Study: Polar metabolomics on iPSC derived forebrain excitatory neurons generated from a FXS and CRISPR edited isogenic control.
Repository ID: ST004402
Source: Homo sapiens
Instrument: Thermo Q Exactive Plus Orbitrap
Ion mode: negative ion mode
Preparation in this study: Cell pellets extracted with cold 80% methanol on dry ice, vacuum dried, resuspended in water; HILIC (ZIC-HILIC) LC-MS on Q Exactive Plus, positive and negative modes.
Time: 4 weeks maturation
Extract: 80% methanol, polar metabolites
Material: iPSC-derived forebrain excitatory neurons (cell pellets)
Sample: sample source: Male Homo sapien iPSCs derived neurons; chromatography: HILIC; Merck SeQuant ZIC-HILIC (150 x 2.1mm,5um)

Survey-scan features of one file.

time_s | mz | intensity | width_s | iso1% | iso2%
113 | 488.292 | 4.9e4 | 9 | - | -
113 | 323.189 | 4.8e4 | 9 | - | -
113 | 577.448 | 4.8e4 | 7 | - | -
113 | 365.197 | 4.4e4 | 7 | - | -
113 | 313.275 | 4.1e4 | 13 | - | -
114 | 580.340 | 2.1e5 | 9 | 42 | 15
114 | 742.541 | 1.9e5 | 17 | - | -
114 | 369.301 | 1.6e5 | 9 | 36 | -
114 | 752.559 | 1.0e5 | 13 | - | -
114 | 479.375 | 8.8e4 | 10 | - | -
114 | 700.530 | 7.8e4 | 7 | - | -
114 | 255.088 | 7.7e4 | 11 | - | -
114 | 314.079 | 6.6e4 | 7 | - | -
114 | 380.255 | 5.6e4 | 4 | - | -
114 | 315.137 | 5.2e4 | 4 | - | -
114 | 236.125 | 4.8e4 | 4 | - | -
114 | 449.436 | 4.3e4 | 7 | - | -
114 | 474.404 | 4.2e4 | 10 | - | -
114 | 245.191 | 3.9e4 | 6 | - | -
114 | 335.190 | 3.7e4 | 4 | - | -
114 | 277.185 | 1.8e5 | 9 | 14 | -
114 | 596.335 | 1.7e5 | 12 | 35 | -
114 | 429.374 | 1.2e5 | 7 | - | -
114 | 562.521 | 9.6e4 | 10 | - | -
114 | 565.448 | 6.7e4 | 9 | 42 | -
114 | 540.271 | 6.6e4 | 13 | - | -
114 | 559.437 | 6.0e4 | 9 | - | -
114 | 327.254 | 5.0e4 | 11 | - | -
114 | 337.185 | 4.7e4 | 7 | - | -
114 | 323.296 | 4.7e4 | 9 | - | -
114 | 353.342 | 4.6e4 | 10 | - | -
114 | 563.432 | 4.6e4 | 9 | - | -
114 | 319.228 | 4.5e4 | 20 | - | -
114 | 547.438 | 4.5e4 | 9 | - | -
114 | 346.177 | 3.9e4 | 9 | - | -
114 | 425.400 | 3.6e4 | 7 | - | -
114 | 575.433 | 3.5e4 | 7 | - | -
114 | 353.179 | 3.3e4 | 9 | - | -
114 | 545.457 | 3.2e4 | 9 | - | -
116 | 716.525 | 2.1e5 | 17 | - | -
116 | 286.215 | 1.7e5 | 9 | - | -
116 | 314.247 | 1.7e5 | 7 | - | -
116 | 543.442 | 1.7e5 | 10 | 48 | -
116 | 524.277 | 1.6e5 | 17 | 31 | -
116 | 714.509 | 1.5e5 | 11 | 37 | -
116 | 738.510 | 1.4e5 | 9 | - | -
116 | 321.220 | 1.3e5 | 10 | - | -
116 | 307.158 | 1.2e5 | 9 | - | -
116 | 305.216 | 8.8e4 | 9 | - | -
116 | 164.071 | 8.7e4 | 7 | - | -
116 | 740.524 | 8.7e4 | 7 | - | -
116 | 70.816 | 8.0e4 | 9 | - | -
116 | 71.012 | 7.2e4 | 17 | - | -
116 | 250.153 | 7.0e4 | 4 | - | -
116 | 309.153 | 6.7e4 | 10 | - | -
116 | 341.180 | 6.5e4 | 10 | - | -
116 | 306.110 | 6.3e4 | 9 | - | -
116 | 263.105 | 5.7e4 | 16 | - | -
116 | 355.195 | 5.6e4 | 9 | - | -
116 | 564.345 | 2.3e5 | 9 | 32 | -
116 | 697.292 | 1.8e5 | 10 | 52 | -
116 | 535.521 | 1.7e5 | 10 | 36 | -
116 | 473.400 | 1.6e5 | 10 | - | -
116 | 291.200 | 1.6e5 | 10 | - | -
116 | 327.164 | 9.3e4 | 9 | - | -
116 | 279.127 | 9.1e4 | 10 | - | -
116 | 561.453 | 8.3e4 | 11 | - | -
116 | 688.493 | 7.9e4 | 13 | - | -
116 | 534.489 | 7.6e4 | 9 | - | -
116 | 267.233 | 7.0e4 | 11 | - | -
116 | 399.158 | 6.7e4 | 10 | - | -
116 | 522.490 | 6.5e4 | 6 | - | -
116 | 325.148 | 4.9e4 | 7 | - | -
116 | 599.501 | 4.8e4 | 10 | - | -
116 | 395.244 | 4.6e4 | 9 | - | -
116 | 341.306 | 4.2e4 | 11 | - | -
116 | 367.286 | 4.0e4 | 9 | - | -
116 | 612.330 | 3.9e4 | 7 | - | -
116 | 508.281 | 3.6e4 | 7 | - | -
116 | 342.247 | 3.3e4 | 10 | - | -
116 | 698.512 | 3.2e4 | 7 | - | -
117 | 388.156 | 2.0e5 | 9 | - | -
117 | 868.572 | 1.8e5 | 14 | 51 | -
117 | 847.591 | 1.8e5 | 13 | - | -
117 | 870.588 | 1.8e5 | 16 | 53 | -
117 | 751.549 | 1.7e5 | 16 | - | -
117 | 565.540 | 1.7e5 | 10 | - | -
117 | 305.249 | 1.4e5 | 13 | - | -
117 | 325.311 | 1.2e5 | 10 | - | -
117 | 744.555 | 1.0e5 | 19 | - | -
117 | 283.229 | 8.7e4 | 13 | - | -
117 | 297.047 | 8.4e4 | 14 | - | -
117 | 297.280 | 7.3e4 | 14 | - | -
117 | 304.236 | 6.8e4 | 13 | - | -
117 | 307.264 | 5.7e4 | 6 | - | -
117 | 263.165 | 5.1e4 | 18 | - | -
117 | 293.212 | 4.9e4 | 9 | - | -
117 | 279.233 | 2.1e5 | 17 | 26 | -
117 | 563.553 | 1.2e5 | 11 | 32 | -
117 | 287.106 | 7.9e4 | 7 | - | -
117 | 249.078 | 6.8e4 | 11 | - | -
117 | 572.481 | 5.9e4 | 7 | - | -
117 | 333.280 | 5.7e4 | 20 | - | -
117 | 647.618 | 5.7e4 | 10 | - | -
117 | 353.270 | 4.2e4 | 6 | - | -
117 | 550.521 | 4.1e4 | 9 | - | -
117 | 350.306 | 3.8e4 | 9 | - | -
117 | 325.275 | 3.6e4 | 7 | - | -
117 | 355.285 | 3.3e4 | 9 | - | -
117 | 445.273 | 3.2e4 | 9 | - | -
118 | 91.021 | 2.0e5 | 26 | - | -
118 | 844.571 | 1.7e5 | 13 | - | -
118 | 816.541 | 9.7e4 | 9 | - | -
118 | 743.544 | 8.6e4 | 11 | - | -
118 | 291.173 | 7.3e4 | 6 | - | -
118 | 240.059 | 7.1e4 | 6 | - | -
118 | 225.222 | 6.1e4 | 6 | - | -
118 | 252.074 | 6.0e4 | 6 | - | -
118 | 299.223 | 5.3e4 | 9 | - | -
118 | 229.180 | 5.2e4 | 4 | - | -
118 | 236.125 | 4.9e4 | 8 | - | -
118 | 312.161 | 4.8e4 | 10 | - | -
118 | 352.322 | 4.8e4 | 11 | - | -
118 | 508.474 | 4.7e4 | 9 | - | -
119 | 305.189 | 2.3e5 | 9 | - | -
119 | 303.233 | 2.2e5 | 21 | - | -
119 | 645.451 | 2.0e5 | 13 | 45 | -
119 | 295.228 | 1.2e5 | 13 | - | -
119 | 307.192 | 1.1e5 | 13 | - | -
119 | 697.482 | 7.5e4 | 14 | 44 | -
119 | 283.147 | 6.1e4 | 9 | - | -
119 | 419.258 | 6.0e4 | 17 | - | -
119 | 329.249 | 5.3e4 | 11 | - | -
119 | 619.434 | 4.8e4 | 9 | - | -
119 | 644.599 | 3.8e4 | 9 | - | -
120 | 255.244 | 2.2e5 | 10 | - | -
120 | 671.467 | 2.2e5 | 14 | - | -
120 | 790.524 | 1.9e5 | 16 | 49 | -
120 | 307.204 | 1.9e5 | 9 | - | -
120 | 313.079 | 1.5e5 | 13 | - | -
120 | 699.498 | 1.3e5 | 13 | - | -
120 | 165.091 | 1.2e5 | 34 | - | -
120 | 225.186 | 1.1e5 | 10 | - | -
120 | 282.281 | 1.1e5 | 13 | - | -
120 | 343.170 | 8.8e4 | 10 | - | -
120 | 646.615 | 8.7e4 | 18 | - | -
120 | 149.009 | 8.2e4 | 9 | - | -
120 | 243.116 | 7.2e4 | 6 | - | -
120 | 285.243 | 6.2e4 | 13 | - | -
120 | 231.175 | 5.2e4 | 9 | - | -
120 | 258.241 | 4.9e4 | 10 | - | -
120 | 247.170 | 4.9e4 | 7 | - | -
120 | 309.280 | 4.4e4 | 10 | - | -
120 | 331.264 | 1.3e5 | 18 | - | -
120 | 257.212 | 1.1e5 | 12 | - | -
120 | 275.165 | 1.0e5 | 9 | - | -
120 | 291.161 | 8.3e4 | 11 | - | -
120 | 251.166 | 7.7e4 | 10 | - | -
120 | 389.159 | 7.0e4 | 10 | - | -
120 | 669.451 | 5.5e4 | 10 | - | -
120 | 558.320 | 5.4e4 | 7 | - | -
120 | 325.238 | 4.9e4 | 10 | - | -
120 | 291.100 | 4.3e4 | 4 | - | -
121 | 283.155 | 2.0e5 | 10 | - | -
121 | 239.201 | 1.7e5 | 12 | - | -
121 | 241.144 | 1.3e5 | 20 | - | -
121 | 239.129 | 1.3e5 | 13 | - | -
121 | 311.223 | 1.2e5 | 13 | - | -
121 | 311.150 | 1.1e5 | 10 | - | -
121 | 285.134 | 1.0e5 | 13 | - | -
121 | 233.155 | 1.0e5 | 14 | - | -
121 | 185.111 | 8.0e4 | 17 | - | -
121 | 299.202 | 7.3e4 | 10 | - | -
121 | 241.574 | 6.5e4 | 7 | - | -
121 | 250.158 | 6.0e4 | 7 | - | -
121 | 235.170 | 5.9e4 | 3 | - | -
121 | 325.166 | 5.0e4 | 10 | - | -
122 | 556.305 | 1.2e5 | 8 | 32 | -
122 | 251.202 | 8.8e4 | 11 | - | -
122 | 357.150 | 7.7e4 | 9 | - | -
122 | 643.435 | 6.2e4 | 11 | - | -
122 | 378.168 | 3.6e4 | 6 | - | -
122 | 479.160 | 3.2e4 | 7 | - | -
122 | 308.208 | 3.1e4 | 7 | - | -
123 | 249.186 | 2.3e5 | 10 | - | -
123 | 195.138 | 1.5e5 | 11 | - | -
123 | 241.181 | 1.3e5 | 11 | - | -
123 | 95.060 | 8.9e4 | 9 | - | -
123 | 267.197 | 6.9e4 | 17 | - | -
123 | 224.057 | 5.8e4 | 7 | - | -
123 | 297.207 | 4.7e4 | 6 | - | -
123 | 373.187 | 4.5e4 | 9 | - | -
123 | 241.072 | 1.6e5 | 11 | - | -
123 | 385.166 | 1.5e5 | 10 | - | -
123 | 223.134 | 1.4e5 | 17 | - | -
123 | 283.192 | 1.3e5 | 10 | - | -
123 | 674.485 | 1.2e5 | 25 | 36 | -
123 | 672.471 | 9.9e4 | 17 | - | -
123 | 239.165 | 8.0e4 | 10 | - | -
123 | 254.249 | 6.0e4 | 13 | - | -
123 | 281.176 | 5.1e4 | 6 | - | -
123 | 648.469 | 4.5e4 | 27 | - | -
123 | 554.289 | 3.9e4 | 6 | - | -
123 | 480.274 | 3.8e4 | 6 | - | -
124 | 197.154 | 2.3e5 | 10 | - | -
124 | 221.154 | 2.0e5 | 16 | - | -
124 | 313.239 | 1.4e5 | 18 | - | -
124 | 848.601 | 1.4e5 | 26 | - | -
124 | 158.054 | 1.4e5 | 6 | - | -
124 | 255.197 | 1.3e5 | 10 | - | -
124 | 249.126 | 1.3e5 | 8 | - | -
124 | 401.088 | 1.2e5 | 6 | - | -
124 | 78.957 | 1.2e5 | 11 | - | -
124 | 226.109 | 1.2e5 | 6 | - | -
124 | 108.032 | 1.1e5 | 10 | - | -
124 | 254.221 | 1.1e5 | 15 | - | -
124 | 215.093 | 1.0e5 | 11 | - | -
124 | 201.089 | 9.8e4 | 7 | - | -
124 | 153.030 | 9.6e4 | 6 | - | -
124 | 362.173 | 8.9e4 | 11 | - | -
124 | 243.196 | 7.7e4 | 16 | - | -
124 | 182.963 | 7.5e4 | 7 | - | -
124 | 295.155 | 6.4e4 | 7 | - | -
124 | 239.068 | 5.6e4 | 6 | - | -
124 | 88.039 | 5.4e4 | 6 | - | -
124 | 236.142 | 1.2e5 | 6 | - | -
124 | 401.160 | 1.2e5 | 10 | - | -
124 | 642.488 | 5.7e4 | 11 | - | -
124 | 297.171 | 4.5e4 | 9 | - | -
124 | 556.340 | 4.2e4 | 7 | - | -
124 | 337.166 | 3.3e4 | 7 | - | -
126 | 211.133 | 2.1e5 | 11 | - | -
126 | 207.139 | 1.4e5 | 14 | - | -
126 | 227.165 | 1.3e5 | 6 | - | -
126 | 99.044 | 1.1e5 | 23 | - | -
126 | 183.138 | 1.1e5 | 13 | - | -
126 | 315.254 | 9.4e4 | 11 | - | -
126 | 251.142 | 8.6e4 | 6 | - | -
126 | 136.048 | 8.1e4 | 9 | - | -
126 | 234.064 | 7.7e4 | 3 | - | -
126 | 325.202 | 5.5e4 | 11 | - | -
126 | 339.182 | 5.0e4 | 16 | - | -
126 | 274.048 | 4.7e4 | 4 | - | -
126 | 233.118 | 4.0e4 | 6 | - | -
126 | 251.129 | 1.4e5 | 11 | - | -
126 | 285.207 | 1.1e5 | 20 | - | -
126 | 253.123 | 8.2e4 | 10 | - | -
126 | 281.141 | 7.5e4 | 16 | - | -
127 | 174.980 | 2.1e5 | 7 | - | -
127 | 78.958 | 1.9e5 | 9 | - | -
127 | 117.033 | 1.6e5 | 10 | - | -
127 | 235.134 | 1.3e5 | 13 | - | -
127 | 568.055 | 1.3e5 | 11 | 33 | -
127 | 647.466 | 1.1e5 | 27 | - | -
127 | 104.143 | 8.8e4 | 6 | - | -
127 | 113.060 | 8.7e4 | 20 | - | -
127 | 238.153 | 8.6e4 | 9 | - | -
127 | 506.325 | 6.7e4 | 10 | - | -
127 | 329.234 | 5.8e4 | 16 | - | -
127 | 417.156 | 2.1e5 | 10 | - | -
127 | 467.803 | 1.6e5 | 7 | - | -
127 | 267.160 | 1.1e5 | 9 | - | -
127 | 499.110 | 1.0e5 | 6 | - | -
127 | 255.124 | 7.8e4 | 17 | - | -
127 | 225.113 | 5.9e4 | 10 | - | -
127 | 644.503 | 5.3e4 | 21 | - | -
127 | 599.322 | 5.2e4 | 10 | - | -
127 | 359.208 | 4.3e4 | 13 | - | -
127 | 229.181 | 4.2e4 | 14 | - | -
127 | 679.218 | 3.9e4 | 11 | - | -
127 | 524.299 | 3.6e4 | 14 | - | -
128 | 616.472 | 1.8e5 | 17 | 36 | -
128 | 233.561 | 1.4e5 | 7 | - | -
128 | 219.102 | 1.4e5 | 10 | - | -
128 | 467.810 | 1.1e5 | 6 | - | -
128 | 169.123 | 8.1e4 | 23 | - | -
128 | 172.142 | 7.4e4 | 6 | - | -
128 | 257.176 | 6.6e4 | 13 | - | -
128 | 490.111 | 6.2e4 | 11 | - | -
128 | 236.078 | 5.9e4 | 8 | - | -
128 | 504.310 | 5.8e4 | 11 | - | -
128 | 402.165 | 4.8e4 | 6 | - | -
128 | 243.160 | 4.7e4 | 14 | - | -
128 | 247.073 | 4.6e4 | 9 | - | -
128 | 279.137 | 4.4e4 | 11 | - | -
128 | 291.161 | 4.1e4 | 4 | - | -
128 | 266.140 | 3.7e4 | 9 | - | -
129 | 552.113 | 1.7e5 | 9 | - | -
129 | 476.278 | 1.1e5 | 11 | - | -
129 | 480.310 | 5.5e4 | 14 | - | -
130 | 420.069 | 1.3e5 | 11 | - | -
130 | 791.593 | 7.9e4 | 9 | - | -
130 | 181.053 | 7.1e4 | 6 | - | -
130 | 418.160 | 6.0e4 | 10 | - | -
130 | 299.186 | 4.8e4 | 11 | - | -
130 | 245.139 | 4.3e4 | 6 | - | -
130 | 365.140 | 1.4e5 | 14 | 31 | -
130 | 225.149 | 1.2e5 | 17 | - | -
130 | 468.232 | 1.1e5 | 3 | - | -
131 | 155.107 | 1.4e5 | 39 | - | -
131 | 584.358 | 1.3e5 | 10 | - | -
131 | 197.118 | 7.9e4 | 6 | - | -
131 | 142.050 | 7.2e4 | 20 | - | -
131 | 255.066 | 5.1e4 | 9 | - | -
131 | 270.208 | 4.2e4 | 4 | - | -
131 | 285.171 | 4.0e4 | 7 | - | -
131 | 329.161 | 3.8e4 | 10 | - | -
132 | 273.135 | 1.1e5 | 17 | - | -
132 | 287.223 | 7.9e4 | 20 | - | -
132 | 437.267 | 5.5e4 | 11 | - | -
132 | 301.166 | 3.7e4 | 14 | - | -
132 | 454.114 | 3.6e4 | 7 | - | -
133 | 213.149 | 2.0e5 | 11 | - | -
133 | 580.327 | 2.0e5 | 10 | - | -
133 | 582.342 | 1.9e5 | 10 | 28 | -
133 | 107.037 | 1.8e5 | 6 | - | -
133 | 227.092 | 1.5e5 | 11 | - | -
133 | 604.326 | 1.2e5 | 11 | - | -
133 | 237.113 | 1.1e5 | 10 | - | -
133 | 209.082 | 9.3e4 | 14 | - | -
133 | 167.107 | 9.1e4 | 30 | - | -
133 | 435.252 | 8.6e4 | 11 | 27 | -
133 | 108.044 | 7.1e4 | 17 | - | -
133 | 195.102 | 6.6e4 | 7 | - | -
133 | 123.030 | 6.0e4 | 6 | - | -
133 | 752.559 | 5.4e4 | 9 | - | -
133 | 137.071 | 5.2e4 | 6 | - | -
133 | 96.968 | 5.1e4 | 6 | - | -
133 | 270.026 | 4.4e4 | 7 | - | -
133 | 221.094 | 1.9e5 | 9 | - | -
133 | 482.254 | 1.1e5 | 13 | 44 | -
133 | 433.235 | 7.4e4 | 11 | 19 | -
133 | 317.160 | 3.7e4 | 11 | - | -
134 | 223.110 | 2.3e5 | 8 | - | -
134 | 177.091 | 1.9e5 | 10 | - | -
134 | 199.133 | 1.6e5 | 17 | - | -
134 | 127.075 | 8.3e4 | 65 | - | -
134 | 163.112 | 7.9e4 | 7 | - | -
134 | 554.309 | 7.1e4 | 11 | - | -
134 | 181.086 | 7.0e4 | 9 | - | -
134 | 768.555 | 6.3e4 | 16 | - | -
134 | 138.019 | 6.2e4 | 10 | - | -
134 | 271.119 | 5.7e4 | 19 | - | -
134 | 448.248 | 3.9e4 | 11 | - | -
134 | 253.108 | 3.6e4 | 7 | - | -
134 | 409.236 | 1.5e5 | 11 | 29 | -
134 | 581.329 | 6.8e4 | 11 | - | -
136 | 193.086 | 2.0e5 | 13 | - | -
136 | 155.070 | 1.6e5 | 14 | - | -
136 | 227.129 | 1.0e5 | 17 | - | -
136 | 192.066 | 6.9e4 | 11 | - | -
136 | 221.118 | 6.0e4 | 10 | - | -
136 | 222.085 | 5.2e4 | 7 | - | -
136 | 407.220 | 4.6e4 | 11 | - | -
136 | 252.089 | 4.2e4 | 3 | - | -
136 | 241.108 | 1.0e5 | 20 | - | -
136 | 273.098 | 3.9e4 | 11 | - | -
136 | 424.247 | 3.3e4 | 9 | - | -
137 | 211.097 | 8.4e4 | 34 | - | -
137 | 744.556 | 7.9e4 | 14 | - | -
137 | 748.530 | 4.6e4 | 6 | - | -
137 | 223.097 | 4.5e4 | 12 | - | -
137 | 483.260 | 3.6e4 | 10 | - | -
138 | 234.113 | 1.6e5 | 8 | - | -
138 | 343.132 | 5.8e4 | 9 | - | -
138 | 778.576 | 5.3e4 | 7 | - | -
138 | 119.049 | 4.3e4 | 9 | - | -
138 | 259.155 | 3.2e4 | 10 | - | -
138 | 287.114 | 3.1e4 | 9 | - | -
140 | 106.036 | 7.9e4 | 24 | - | -
140 | 189.089 | 6.9e4 | 27 | - | -
140 | 106.043 | 6.8e4 | 6 | - | -
140 | 215.165 | 6.6e4 | 9 | - | -
140 | 259.119 | 6.2e4 | 19 | - | -
140 | 111.044 | 6.2e4 | 12 | - | -
140 | 465.145 | 5.5e4 | 10 | 21 | -
140 | 79.956 | 4.6e4 | 7 | - | -
140 | 343.213 | 3.5e4 | 17 | - | -
140 | 440.098 | 3.2e4 | 7 | - | -
141 | 106.980 | 8.2e4 | 20 | - | -
141 | 243.124 | 7.1e4 | 16 | - | -
141 | 152.001 | 6.4e4 | 13 | - | -
141 | 96.044 | 5.2e4 | 6 | - | -
141 | 193.050 | 4.7e4 | 6 | - | -
141 | 113.023 | 4.5e4 | 7 | - | -
142 | 227.048 | 3.9e4 | 7 | - | -
143 | 229.108 | 1.5e5 | 8 | - | -
143 | 271.895 | 1.1e5 | 7 | - | -
143 | 201.113 | 1.0e5 | 14 | - | -
143 | 116.034 | 5.4e4 | 9 | - | -
143 | 226.181 | 4.1e4 | 9 | - | -
143 | 415.140 | 2.2e5 | 6 | 27 | -
143 | 420.178 | 4.6e4 | 9 | - | -
143 | 431.135 | 4.0e4 | 13 | - | -
144 | 129.091 | 2.5e5 | 36 | - | -
144 | 307.134 | 2.1e5 | 7 | 13 | -
144 | 185.118 | 1.0e5 | 20 | - | -
144 | 185.037 | 1.0e5 | 7 | - | -
144 | 102.055 | 8.5e4 | 22 | - | -
144 | 129.018 | 7.9e4 | 12 | - | -
